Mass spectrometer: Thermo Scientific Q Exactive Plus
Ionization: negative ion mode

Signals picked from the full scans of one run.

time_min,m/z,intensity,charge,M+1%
14.96,383.354,1.5e5,1,23
14.96,416.285,1.5e5,1,29
14.96,460.202,1.1e5,1,34
14.96,157.026,7.3e4,-,-
14.97,106.041,7.6e5,-,-
14.97,129.976,1.2e5,-,-
14.97,137.918,9.4e4,-,-
14.97,251.949,8.7e4,-,-
14.98,173.979,1.2e5,-,-
14.98,183.935,3.7e5,-,-
14.98,341.307,1.3e5,1,22
15.01,106.041,6.5e5,-,-
15.01,402.302,1.2e5,1,29
15.01,380.318,8.5e4,1,28
15.03,326.983,7.4e4,-,-
15.04,106.041,4.7e5,-,-
15.04,549.365,1.1e5,1,28
15.04,441.253,9.6e4,1,24
15.05,588.376,8.5e4,1,42
15.05,258.995,9.6e4,1,8
15.06,298.006,1.8e5,-,-
15.07,84.991,5.5e5,-,-
15.07,106.041,9.0e5,-,-
15.08,89.025,1.8e5,-,-
15.10,368.318,1.6e5,1,23
15.12,106.041,7.9e5,-,-
15.14,428.318,2.9e5,1,29
15.15,666.209,9.5e4,1,46
15.18,146.966,2.1e5,-,-
15.18,459.291,8.4e4,1,29
15.18,520.169,8.4e4,1,41
15.18,481.158,1.8e5,1,31
15.20,372.312,2.0e5,-,-
15.21,362.284,1.8e5,1,23
15.21,389.303,1.6e5,1,21
15.22,132.868,1.2e5,-,-
15.23,305.249,4.5e5,1,21
15.23,355.322,1.2e5,1,23
15.23,529.306,1.0e5,1,29
15.23,627.198,7.8e4,1,43
